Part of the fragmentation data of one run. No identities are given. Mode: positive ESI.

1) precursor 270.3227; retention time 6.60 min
82.9441 999; 185.6103 562

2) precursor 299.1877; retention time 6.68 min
299.1837 999; 83.0201 107; 253.1839 100; 237.1302 94; 184.8922 87
187.2277 87; 253.8749 87; 230.0094 79; 284.2817 63; 284.9323 45
282.1072 42

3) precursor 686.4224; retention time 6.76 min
190.9084 999; 226.9511 999; 683.4235 721; 360.7521 670; 345.7750 480
434.7698 480; 457.1185 468; 519.2687 468; 683.6378 468; 353.2608 443
518.1327 443; 683.1727 443; 643.0002 430; 661.4531 430

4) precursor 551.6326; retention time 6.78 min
551.6323 999; 80.9488 261; 252.8748 117; 327.1799 107; 290.0252 98
335.9966 98; 257.9721 95; 299.3499 95; 392.9755 95; 516.2019 95
549.4175 90; 82.9452 88; 317.1814 81; 483.4533 81

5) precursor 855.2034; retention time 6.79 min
855.2042 999; 371.1089 174; 355.0710 164; 429.0896 88; 446.1228 82
299.0585 76; 447.1107 74; 817.2116 68; 372.0974 67; 190.9059 62
356.0764 56; 357.0759 56; 299.1148 55; 358.0672 53

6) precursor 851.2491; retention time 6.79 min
371.1048 999; 355.0705 587; 356.0691 224; 223.0640 198; 431.0885 159
429.0935 155; 446.1183 155; 445.1244 151; 503.1162 135; 300.0558 133
430.0892 128; 207.0300 126; 359.0295 124; 266.9979 118

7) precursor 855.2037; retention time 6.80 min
855.2041 999; 356.0761 217; 372.1019 184; 371.1054 161; 355.0729 149
430.0929 96; 357.0729 92; 223.0653 91; 503.1137 77; 190.8990 75
373.1033 73; 358.8145 70; 216.9261 62; 520.6548 56

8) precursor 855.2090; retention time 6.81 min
855.2040 999; 371.1061 171; 216.9176 152; 464.7152 141; 284.8115 132
802.6431 110; 393.9914 108; 285.0121 105; 615.7227 105; 853.2258 105
97.0998 99; 295.1028 99; 299.0622 99; 172.9174 97

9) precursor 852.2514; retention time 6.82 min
355.0735 999; 371.1044 719; 297.0830 683; 372.1027 517; 184.8841 394
300.0746 368; 540.6163 368; 223.0660 350; 517.0558 350; 211.0552 324
299.0662 315; 271.0156 307; 374.1787 307; 520.9008 307

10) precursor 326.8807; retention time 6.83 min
90.9766 999; 158.9662 945; 261.8986 832; 190.9017 299; 263.8947 277
243.8846 217; 279.9064 213; 245.8832 156; 80.9482 149; 262.9016 111
284.9116 107; 82.9454 105; 293.1808 86; 187.9908 81

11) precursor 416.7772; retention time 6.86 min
80.9490 999; 190.9026 289; 82.9457 129; 224.9978 99; 257.9678 93
282.9370 93; 414.3003 93; 184.8915 91; 247.9448 82; 414.3475 82
414.8137 76; 300.8168 70; 415.2740 70; 186.8857 64

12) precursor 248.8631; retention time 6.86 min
124.0865 999; 80.9474 744; 125.0875 280; 206.1456 267; 247.1707 218
207.1544 129; 132.9851 101; 183.9756 80; 148.0897 74; 204.0705 58

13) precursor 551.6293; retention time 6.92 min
551.6298 999; 216.9257 315; 213.9841 147; 96.9218 87; 342.7869 82
344.7733 82; 549.3609 82; 549.3080 78; 350.9921 73; 444.9055 73
530.8722 73; 548.9585 73; 419.1805 69; 210.8893 67

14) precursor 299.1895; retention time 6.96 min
184.8871 999; 90.9786 615; 209.0049 568; 181.9474 538; 239.9109 492
87.0444 477; 210.1848 477; 253.1734 477; 297.2411 461; 157.0641 446
211.1047 415; 240.8492 384; 162.9052 292

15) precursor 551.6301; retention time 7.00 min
551.6384 999; 216.9263 148; 376.0319 141; 344.2324 101; 223.8826 94
298.3463 94; 82.9466 92; 382.1653 90; 384.9495 86; 384.7666 84
190.9025 79; 177.0205 75; 549.3685 75; 549.4416 75

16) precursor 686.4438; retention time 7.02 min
686.4437 999; 297.2464 523; 115.0788 420; 315.1863 355; 294.7793 345
281.0588 336; 302.8093 327; 565.3381 327; 145.9397 308; 280.8268 308
288.0042 308; 354.8313 308; 407.9041 308; 252.1448 299

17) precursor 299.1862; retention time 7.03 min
299.1868 999; 184.8926 133; 188.0951 80; 233.0882 78; 127.1126 72
197.1180 72; 123.9461 70; 212.2339 66; 274.7430 66; 175.0365 64
161.9754 59; 90.9675 57; 157.0901 57; 251.9621 57

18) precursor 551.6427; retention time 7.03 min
80.9452 999; 244.2185 845; 211.0898 826; 358.9807 769; 311.1425 750
403.3162 692; 298.3422 673; 534.8203 673; 199.9914 634; 365.8891 634
296.3324 615; 380.9190 596; 464.8406 576; 467.7280 557

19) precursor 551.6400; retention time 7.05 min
551.6321 999; 216.9205 206; 470.0154 144; 167.1418 141; 353.2687 126
381.2920 126; 177.0937 120; 213.9866 120; 549.3588 117; 418.0898 111
119.0841 108; 292.8682 105; 368.7705 105; 80.9472 101

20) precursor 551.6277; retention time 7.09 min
551.6336 999; 80.9490 265; 158.9697 164; 226.9534 143; 126.0288 112
548.6190 103; 220.9702 93; 298.3617 84; 196.8669 82; 531.6874 80
242.8601 78; 188.9614 76; 529.0075 76; 218.9220 70

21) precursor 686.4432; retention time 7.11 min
190.9013 999; 342.7780 786; 249.1302 704; 683.4713 688; 122.0947 671
218.9198 655; 504.8607 655; 88.9966 622; 665.9896 622; 226.9433 589
356.0674 573; 351.8976 557; 238.9084 540; 273.0901 540

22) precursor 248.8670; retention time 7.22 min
124.0867 999; 80.9480 347; 125.0909 315; 148.0888 281; 165.1195 129
155.9759 100; 126.0951 97; 247.1910 66

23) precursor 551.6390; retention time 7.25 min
82.9442 999; 158.9648 727; 506.9040 613; 80.9467 568; 299.3458 557
216.9193 534; 514.9846 511; 348.9153 488; 254.8785 477; 259.9363 477
262.8371 454; 412.7367 443; 417.1445 443; 317.2003 431

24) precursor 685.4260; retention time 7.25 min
216.9288 999; 589.9651 842; 351.0118 714; 454.8240 599; 645.9255 585
90.9715 571; 682.6045 557; 683.4019 514; 212.8305 500; 380.9591 485
180.9581 471; 348.8186 471; 430.9854 471; 682.3434 471

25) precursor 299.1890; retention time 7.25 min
253.1796 999; 264.1018 571; 184.8853 507; 233.0796 476; 190.0361 380
243.0640 365; 153.1260 254

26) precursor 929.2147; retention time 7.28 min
929.2132 999; 926.2623 406; 223.0628 271; 341.0186 239; 559.4743 235
356.0706 211; 224.9886 179; 382.9767 179; 371.1052 175; 430.0952 163
445.1151 159; 591.8781 159; 226.9540 155; 430.1662 155

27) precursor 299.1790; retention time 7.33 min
299.1826 999; 90.9780 170; 102.0928 132; 183.9705 107; 297.2760 107
232.8982 93; 198.0121 91; 234.0103 77; 242.8620 74; 254.1780 71
282.2859 58; 297.2539 52

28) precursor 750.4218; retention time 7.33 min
709.3832 999; 710.3818 267; 711.3970 235; 331.1471 165; 219.0959 146
712.4047 138; 693.3380 134; 653.3228 106; 713.3871 89; 260.8215 76
305.2239 76; 216.9177 69; 280.8977 69; 441.2978 67

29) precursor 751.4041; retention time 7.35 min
709.3766 999; 711.3823 507; 710.3800 478; 693.3498 192; 712.3954 126
653.3179 93; 387.2158 77; 748.3151 71; 713.3792 69; 187.1540 64
300.8062 64; 447.1492 58; 330.9451 56; 431.1063 56

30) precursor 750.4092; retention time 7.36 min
709.3812 999; 711.3828 635; 710.3858 634; 712.3809 283; 693.3401 152
695.3458 126; 173.1338 85; 331.1470 72; 80.9491 65; 487.1837 55
315.0603 51; 353.2422 49; 696.3485 49; 297.8428 47

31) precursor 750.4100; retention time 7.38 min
709.3798 999; 711.3838 627; 710.3891 450; 693.3426 160; 712.3781 141
695.3436 109; 709.3171 80; 471.1459 75; 713.3868 74; 216.9268 70
694.3547 70; 655.3107 63; 315.0582 59; 140.0731 53

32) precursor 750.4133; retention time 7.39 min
709.3798 999; 711.3747 571; 710.3864 526; 712.3934 293; 693.3450 118
694.3582 91; 696.3412 61; 487.1820 59; 695.3586 55; 471.1539 53
713.3973 42; 353.1646 41; 145.9011 34; 207.9582 32

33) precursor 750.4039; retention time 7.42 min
709.3790 999; 711.3774 551; 710.3809 340; 693.3475 193; 712.3759 182
712.4308 64; 255.1173 60; 655.3256 57; 694.3448 48; 713.3976 47
333.0777 43; 244.1456 42; 216.9229 39; 708.9019 38

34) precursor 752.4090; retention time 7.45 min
709.3826 999; 710.3872 656; 711.3936 303; 693.3487 269; 694.3586 183
712.3845 183; 226.9511 153; 158.9676 141; 750.7330 111; 713.3751 103
87.0578 99; 548.8199 95; 433.1169 92; 330.9961 88

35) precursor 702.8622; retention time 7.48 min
226.9532 999; 158.9666 293; 430.9072 242; 226.9294 177; 498.9195 162
362.9261 145; 223.9158 143; 566.8876 143; 227.9659 121; 363.0582 111
660.3679 97; 700.8723 97; 431.9145 94; 618.7886 94

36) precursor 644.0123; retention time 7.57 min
644.0090 999; 626.3219 113; 577.6815 101; 411.8225 94; 501.1884 94
155.1190 86; 328.7281 86; 507.8809 84; 84.9593 82; 172.0642 82
335.6552 77; 607.4236 77; 597.1587 69; 134.9231 67

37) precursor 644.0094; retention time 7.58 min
644.0125 999; 405.7522 106; 454.4014 97; 560.1577 93; 328.9251 88
318.7918 75; 584.7286 75; 447.1333 73; 454.2647 66; 466.7184 64
315.8450 62; 347.8128 62; 353.9105 62; 548.7994 62

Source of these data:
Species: Homo sapiens
Mass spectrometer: maXis
Preparation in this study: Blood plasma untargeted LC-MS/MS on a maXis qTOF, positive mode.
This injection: time: 360 min after dosing; clinical group: after antibiotics; method: LC-MS/MS positive mode maXis; material: blood plasma; treatment: probe drugs (omeprazole, dextromethorphan, caffeine, midazolam)
Data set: INN - Drug Metabolism Blood
Keywords: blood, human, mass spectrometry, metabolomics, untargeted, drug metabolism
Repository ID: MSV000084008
